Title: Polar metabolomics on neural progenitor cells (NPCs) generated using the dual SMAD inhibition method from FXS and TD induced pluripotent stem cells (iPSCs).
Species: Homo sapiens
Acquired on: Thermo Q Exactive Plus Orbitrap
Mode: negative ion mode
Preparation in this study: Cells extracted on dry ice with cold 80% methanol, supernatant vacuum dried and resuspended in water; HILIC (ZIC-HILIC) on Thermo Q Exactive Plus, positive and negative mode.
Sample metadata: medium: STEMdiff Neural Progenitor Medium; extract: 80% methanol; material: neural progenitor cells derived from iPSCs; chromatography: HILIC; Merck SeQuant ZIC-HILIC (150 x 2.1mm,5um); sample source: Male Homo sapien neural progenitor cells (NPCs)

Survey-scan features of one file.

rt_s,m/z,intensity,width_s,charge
482,273.111,2.4e5,10,-
482,240.100,2.3e5,13,-
482,124.039,2.3e5,8,-
482,215.068,2.3e5,16,-
482,186.066,2.3e5,24,-
482,119.043,2.3e5,24,-
482,242.068,2.2e5,4,-
482,188.046,2.2e5,6,-
482,149.071,2.2e5,7,-
482,127.014,2.2e5,14,-
482,93.027,2.2e5,6,-
482,249.089,2.2e5,13,-
482,226.109,2.2e5,6,-
482,209.067,2.0e5,8,-
482,179.093,1.9e5,13,-
482,199.098,1.9e5,25,-
482,283.095,1.8e5,10,-
482,125.071,1.8e5,8,-
482,140.034,1.8e5,8,-
482,214.109,1.8e5,7,-
482,154.025,1.7e5,6,-
482,204.077,1.5e5,7,-
482,254.015,1.5e5,18,-
482,382.550,1.5e5,11,2
482,225.078,1.4e5,4,-
482,262.094,1.4e5,7,-
482,286.106,1.4e5,4,-
482,241.120,1.3e5,11,-
482,293.116,1.3e5,4,-
482,271.131,1.3e5,6,-
482,305.127,1.2e5,4,-
482,547.169,1.2e5,11,-
483,280.030,8.1e5,13,-
483,363.109,5.4e5,10,-
483,262.050,2.8e5,12,-
483,375.102,2.8e5,7,-
483,294.029,2.7e5,12,-
483,242.991,2.2e5,13,-
483,187.098,2.0e5,6,-
483,103.039,1.5e5,8,-
483,237.055,1.4e5,11,-
483,308.118,1.3e5,11,-
484,279.034,2.0e5,12,-
485,358.008,5.9e5,11,1
485,156.066,3.5e5,10,-
485,357.011,2.2e5,8,-
485,90.970,2.0e5,23,-
485,293.027,1.7e5,10,-
485,368.083,1.6e5,12,-
485,307.058,2.3e5,6,-
485,344.108,2.2e5,8,-
486,307.115,8.7e5,11,-
486,231.098,7.7e5,12,-
486,203.020,3.4e5,18,-
486,107.049,3.3e5,35,-
486,281.978,2.7e5,8,-
486,318.077,1.2e5,21,-
488,102.055,2.3e5,28,-
488,94.036,2.1e5,6,-
488,300.121,1.5e5,16,-
488,529.171,1.4e5,24,-
488,324.122,1.3e5,6,-
488,352.089,6.3e5,10,-
488,319.027,5.3e5,9,1
489,191.019,9.7e5,54,-
489,270.065,7.8e5,8,-
489,771.123,4.4e5,10,-
489,239.014,4.3e5,10,-
489,210.982,2.5e5,28,-
489,236.023,2.2e5,11,-
489,365.135,1.9e5,13,1
489,292.038,1.4e5,13,-
489,241.012,4.2e5,10,-
489,457.168,2.1e5,10,-
489,385.071,1.5e5,11,1
490,225.089,1.1e6,3,1
490,228.089,1.1e6,3,-
490,135.029,8.6e5,11,-
490,147.030,8.1e5,34,-
490,162.030,7.4e5,6,-
490,243.100,7.3e5,3,-
490,282.029,7.3e5,10,-
490,226.073,6.5e5,3,-
490,229.084,5.8e5,3,-
490,230.068,5.8e5,3,-
490,244.084,5.4e5,3,-
490,223.073,5.1e5,4,-
490,220.083,4.6e5,5,-
490,224.094,4.5e5,3,-
490,252.100,3.9e5,3,-
490,246.099,3.6e5,3,-
490,257.115,3.5e5,3,-
490,222.078,3.4e5,4,-
490,221.068,3.3e5,3,-
490,231.089,3.2e5,4,-
490,266.116,3.1e5,4,-
490,99.055,2.9e5,40,-
490,175.097,2.9e5,6,-
490,238.084,2.8e5,4,-
490,264.100,2.7e5,3,-
